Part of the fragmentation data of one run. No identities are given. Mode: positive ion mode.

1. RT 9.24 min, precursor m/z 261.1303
ms2 = [(110.0838,14),(133.9737,13),(148.9370,10),(162.0902,10),(184.0928,8),(185.0678,8),(218.1198,14),(243.0693,13),(261.1308,100)]

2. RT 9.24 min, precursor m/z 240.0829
ms2 = [(87.0460,34),(90.9737,30),(140.0818,33),(153.1021,28),(156.9310,27),(158.0661,26),(158.0986,17),(163.0712,25),(172.0965,100),(173.1009,28),(174.1093,18),(184.2103,22),(215.9672,23),(240.0868,82)]

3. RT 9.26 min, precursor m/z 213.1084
ms2 = [(80.9455,8),(129.0610,13),(130.0838,44),(131.0287,30),(154.0629,8),(161.9005,39),(179.1022,19),(184.0712,27),(189.9786,38),(194.9731,27),(195.1341,36),(196.0516,33),(197.1107,44),(213.1106,100)]

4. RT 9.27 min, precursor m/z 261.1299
ms2 = [(135.0018,7),(136.0851,9),(141.8709,4),(170.1270,8),(172.0955,6),(186.1295,8),(188.1746,11),(190.1020,6),(203.1117,5),(217.0583,5),(236.0208,10),(243.1469,6),(245.1348,8),(261.1301,100)]

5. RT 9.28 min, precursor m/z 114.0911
ms2 = [(111.0139,22),(114.0914,100)]

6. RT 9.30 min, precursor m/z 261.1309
ms2 = [(101.0619,4),(107.9646,13),(132.9884,15),(151.0747,9),(152.1125,13),(173.9939,4),(179.7786,11),(189.1083,10),(192.1108,11),(219.1192,14),(239.0324,17),(245.1285,11),(245.2219,13),(261.1304,100)]

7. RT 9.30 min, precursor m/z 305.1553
ms2 = [(90.9807,20),(97.1025,12),(187.0228,12),(187.0989,14),(200.1703,12),(202.8596,12),(207.1288,16),(219.1074,13),(238.9064,27),(247.1495,15),(282.1207,14),(287.3030,16),(290.0354,14),(305.1548,100)]

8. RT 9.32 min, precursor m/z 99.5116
ms2 = [(80.9383,80),(88.0038,84),(91.8931,90),(97.0115,100)]

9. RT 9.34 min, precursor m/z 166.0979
ms2 = [(99.1010,26),(107.0638,22),(107.9625,19),(124.0868,75),(124.1139,29),(125.0799,25),(139.1001,20),(154.8239,16),(166.0995,100)]

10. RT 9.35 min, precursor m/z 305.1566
ms2 = [(123.1127,17),(131.0880,14),(150.0649,15),(207.1003,17),(215.8797,12),(219.9793,11),(239.1585,15),(259.9206,17),(262.8872,22),(289.1412,14),(289.1999,15),(303.1400,13),(303.1758,14),(305.1568,100)]

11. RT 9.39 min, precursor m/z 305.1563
ms2 = [(82.9429,11),(111.1187,20),(113.1353,9),(133.9692,17),(138.9009,16),(234.0855,20),(238.9157,24),(239.1124,12),(258.8928,12),(260.1867,16),(260.8894,14),(277.1279,16),(300.3670,9),(305.1550,100)]

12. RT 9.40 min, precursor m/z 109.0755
ms2 = [(83.0588,15),(88.0020,12),(93.0401,18),(95.8685,10),(109.0755,100)]

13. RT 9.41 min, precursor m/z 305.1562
ms2 = [(80.9688,15),(90.9769,29),(158.9597,14),(185.8855,17),(202.0931,9),(203.1202,18),(232.1097,20),(238.9096,19),(240.0724,17),(245.1660,22),(269.2360,28),(285.2783,18),(305.1565,100)]

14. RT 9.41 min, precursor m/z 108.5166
ms2 = [(105.7147,100)]

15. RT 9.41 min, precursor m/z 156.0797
ms2 = [(114.0633,34),(115.0932,28),(133.9784,28),(156.0783,100)]

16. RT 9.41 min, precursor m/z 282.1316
ms2 = [(111.0810,21),(155.0293,18),(175.1392,21),(182.0890,18),(184.1091,27),(185.1517,26),(186.1116,100),(211.1277,31),(220.0825,18),(224.1205,18),(242.9734,22),(243.0974,30),(245.8762,23),(282.1294,29)]

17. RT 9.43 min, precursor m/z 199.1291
ms2 = [(80.9473,23),(139.0391,18),(141.9349,14),(158.0687,8),(169.9404,15),(175.9847,14),(180.1467,7),(199.1293,100)]

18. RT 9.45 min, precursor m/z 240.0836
ms2 = [(87.0438,27),(90.9738,37),(158.0775,14),(159.0799,20),(172.0935,100),(172.1183,27),(172.1736,6),(173.0930,14),(178.9665,9),(181.0789,17),(195.1202,26),(226.1217,20),(240.0866,65)]

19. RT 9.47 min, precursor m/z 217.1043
ms2 = [(80.9460,15),(80.9582,5),(82.9454,6),(90.9761,8),(107.0843,5),(121.0808,5),(158.0809,6),(159.0774,5),(173.0799,6),(175.0970,5),(178.0953,4),(201.1135,4),(215.1208,5),(217.1039,100)]

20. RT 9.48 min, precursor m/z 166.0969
ms2 = [(84.0108,13),(84.0783,9),(106.0623,19),(110.0817,14),(124.0865,53),(124.1094,16),(125.0793,19),(126.0726,20),(148.0842,30),(149.0632,15),(149.0802,27),(156.0084,18),(158.9696,18),(166.0999,100)]

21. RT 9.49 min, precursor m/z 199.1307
ms2 = [(80.9562,100),(107.0494,90),(156.1102,90),(158.9621,94),(182.9724,85)]

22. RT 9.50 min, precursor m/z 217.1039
ms2 = [(80.9473,23),(82.9447,8),(90.9768,13),(101.0588,13),(130.0862,8),(134.0727,9),(158.0761,9),(159.0449,10),(160.0845,6),(161.0190,10),(175.1023,8),(199.0946,7),(213.9446,9),(217.1051,100)]

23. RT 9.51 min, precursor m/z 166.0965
ms2 = [(80.9473,24),(86.0659,43),(105.9457,32),(107.0618,28),(110.0692,24),(121.0656,27),(124.0850,93),(124.1183,44),(125.0763,44),(125.0915,31),(149.0683,40),(150.1039,30),(151.0797,26),(166.0955,100)]

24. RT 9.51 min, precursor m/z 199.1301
ms2 = [(80.9473,21),(140.1477,20),(142.1007,17),(159.9512,9),(161.9689,19),(199.1277,100)]

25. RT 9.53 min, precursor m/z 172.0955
ms2 = [(87.0424,39),(87.1203,10),(116.1085,25),(116.9733,20),(126.9649,25),(138.9782,24),(150.9771,19),(166.0934,22),(172.0934,100)]

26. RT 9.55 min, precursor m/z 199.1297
ms2 = [(90.9807,16),(158.9621,15),(174.9891,13),(181.1164,19),(182.7896,25),(183.0666,7),(184.0847,12),(199.1279,100)]

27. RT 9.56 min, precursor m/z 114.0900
ms2 = [(113.0690,82),(113.1077,31),(114.0896,100),(114.1227,31)]

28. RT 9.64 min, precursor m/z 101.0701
ms2 = [(79.9329,3),(101.0708,100)]

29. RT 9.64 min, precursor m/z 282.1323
ms2 = [(80.9474,36),(101.0301,45),(160.0697,27),(168.0026,41),(186.1095,64),(187.1074,27),(195.0957,40),(196.9381,44),(200.1223,37),(224.1060,42),(226.1162,47),(229.1605,66),(247.2500,28),(282.1299,100)]

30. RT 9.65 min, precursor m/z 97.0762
ms2 = [(89.2598,32),(97.0749,100)]

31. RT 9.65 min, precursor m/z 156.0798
ms2 = [(97.0753,20),(98.0590,19),(100.0752,21),(109.0727,22),(115.9630,37),(138.0636,18),(141.0224,16),(156.0806,100)]

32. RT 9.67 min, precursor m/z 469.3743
ms2 = [(82.9502,15),(117.1131,19),(240.0787,19),(254.1063,32),(254.8499,19),(268.1152,15),(285.1609,15),(287.1752,15),(297.2436,22),(336.0009,15),(389.3127,15),(401.1289,15),(440.0276,16),(469.3764,100)]

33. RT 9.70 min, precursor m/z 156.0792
ms2 = [(97.0438,23),(121.0984,19),(139.0860,21),(156.0799,100)]

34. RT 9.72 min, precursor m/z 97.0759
ms2 = [(96.8657,27),(97.0757,100)]

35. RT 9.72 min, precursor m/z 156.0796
ms2 = [(97.0751,18),(141.0458,21),(153.9717,11),(156.0804,100)]

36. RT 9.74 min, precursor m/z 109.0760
ms2 = [(108.0783,25),(108.5168,31),(109.0760,100)]

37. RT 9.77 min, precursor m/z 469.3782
ms2 = [(115.0741,27),(128.9550,24),(166.1037,30),(183.9366,32),(213.0385,35),(216.9121,29),(221.7905,39),(232.0977,26),(254.1015,25),(375.3820,25),(451.3713,25),(452.2545,32),(467.3609,28),(469.3753,100)]

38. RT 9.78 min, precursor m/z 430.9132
ms2 = [(90.9741,20),(158.9655,55),(169.0502,19),(199.0975,22),(218.9193,16),(226.9503,100),(229.0520,17),(253.1455,18),(331.1468,15),(335.9792,15),(344.3310,22),(360.3227,14),(371.2339,16),(429.2802,40)]

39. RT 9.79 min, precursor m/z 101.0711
ms2 = [(82.9376,19),(101.0722,100)]

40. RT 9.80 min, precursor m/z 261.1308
ms2 = [(96.0146,7),(144.0578,7),(145.0593,5),(159.0476,11),(167.0941,8),(184.0984,7),(186.1080,8),(189.1085,7),(197.9995,4),(216.1077,9),(245.1101,9),(252.1691,10),(259.1432,9),(261.1299,100)]

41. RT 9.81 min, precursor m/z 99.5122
ms2 = [(98.9468,85),(99.0516,68),(99.0919,100),(99.5132,97)]

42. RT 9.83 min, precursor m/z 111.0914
ms2 = [(99.0833,10),(111.0915,100)]

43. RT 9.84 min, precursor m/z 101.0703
ms2 = [(79.4466,5),(101.0730,100)]

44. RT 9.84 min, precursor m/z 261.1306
ms2 = [(90.9732,18),(174.0466,13),(204.0934,11),(216.1545,11),(220.1240,13),(220.1809,11),(221.0334,14),(222.0038,11),(224.8356,18),(244.0500,11),(245.1600,12),(259.1586,15),(259.1811,19),(261.1288,100)]

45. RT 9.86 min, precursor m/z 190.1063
ms2 = [(77.9863,48),(102.9754,43),(120.9694,41),(125.9644,44),(130.0864,39),(139.9737,43),(140.9509,44),(154.9623,65),(165.9602,42),(172.9793,100),(173.0723,42),(182.9807,39),(183.9728,47),(190.1095,99)]

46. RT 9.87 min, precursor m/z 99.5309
ms2 = [(77.9969,20),(78.9991,18),(79.0170,93),(82.0123,17),(87.0028,42),(88.0041,40),(88.0229,100),(89.0213,21),(90.0076,20),(92.0647,18),(96.0094,44),(97.0097,75),(97.0277,81),(98.0050,22)]

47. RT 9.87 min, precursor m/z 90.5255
ms2 = [(78.9971,5),(79.0181,52),(80.0199,8),(80.0355,9),(80.9276,5),(86.9404,5),(87.0024,8),(87.0590,8),(87.9535,6),(88.0231,100)]

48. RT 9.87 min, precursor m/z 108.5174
ms2 = [(86.0031,7),(87.0047,15),(88.0076,7),(88.0237,13),(89.0177,8),(90.9314,5),(90.9461,6),(96.0089,27),(98.0135,100),(100.0154,8),(100.0552,6)]

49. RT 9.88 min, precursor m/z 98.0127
ms2 = [(78.0002,7),(80.9920,7),(86.0024,6),(87.0033,100),(88.0237,17),(90.9457,6),(93.0554,8),(96.0093,41),(96.0262,7),(98.0125,35)]

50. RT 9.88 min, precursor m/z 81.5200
ms2 = [(79.0180,100),(79.5185,28)]

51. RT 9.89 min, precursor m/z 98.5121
ms2 = [(77.9981,11),(79.0175,10),(86.0529,5),(87.0031,100),(88.0037,14),(88.0218,24),(96.0093,64),(97.0083,14)]

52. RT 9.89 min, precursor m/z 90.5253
ms2 = [(79.0171,54),(79.0572,5),(87.0033,26),(87.9870,8),(88.0006,8),(88.0230,100),(89.0006,9),(89.0231,7)]

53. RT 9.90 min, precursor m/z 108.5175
ms2 = [(79.0006,9),(86.0051,14),(87.0029,100),(87.8882,9),(88.0224,7),(90.9470,11),(96.0066,15),(97.0261,14),(97.9545,16),(98.0130,20),(100.0193,9),(105.0085,15),(106.9959,5)]

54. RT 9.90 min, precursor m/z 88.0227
ms2 = [(77.9965,100),(79.0183,40),(86.0066,56)]

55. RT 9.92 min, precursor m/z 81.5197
ms2 = [(76.9434,20),(79.0162,100)]

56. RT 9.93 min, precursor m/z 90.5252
ms2 = [(77.9967,9),(79.0181,53),(87.0033,48),(88.0223,100)]

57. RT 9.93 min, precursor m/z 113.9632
ms2 = [(88.9518,19),(89.9521,10),(90.0200,25),(91.0015,19),(91.9960,18),(99.0218,19),(100.0034,14),(102.0093,20),(103.0116,13),(112.0005,21),(113.9628,100)]

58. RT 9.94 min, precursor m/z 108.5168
ms2 = [(77.9976,16),(82.9936,26),(86.0076,16),(87.0047,100),(87.9702,16),(88.0057,27),(90.9473,27),(95.0112,22),(95.0275,19),(96.0097,90),(97.0085,15),(98.0137,89),(105.0134,19),(106.0112,16)]

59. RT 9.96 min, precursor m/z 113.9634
ms2 = [(82.0527,9),(90.9462,6),(98.9605,12),(102.0133,9),(103.9479,9),(108.9541,8),(111.0997,3),(113.9638,100)]

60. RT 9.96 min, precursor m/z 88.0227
ms2 = [(79.0183,95),(86.0049,88),(88.0229,100)]

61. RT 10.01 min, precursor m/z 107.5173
ms2 = [(86.0055,47),(89.9633,30),(90.9459,42),(95.0127,34),(96.0081,100),(97.0234,35),(99.0039,31)]

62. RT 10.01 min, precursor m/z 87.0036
ms2 = [(74.9734,21),(87.0015,100)]

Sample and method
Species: Homo sapiens
Acquired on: maXis
Study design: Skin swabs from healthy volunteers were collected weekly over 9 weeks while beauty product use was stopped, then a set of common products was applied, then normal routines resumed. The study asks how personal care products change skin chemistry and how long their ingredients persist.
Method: C18 positive ESI, maXis Q-TOF
Material: skin swab, Face
Time: week 0
Treatment: personal products before study
Clinical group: healthy
Dataset: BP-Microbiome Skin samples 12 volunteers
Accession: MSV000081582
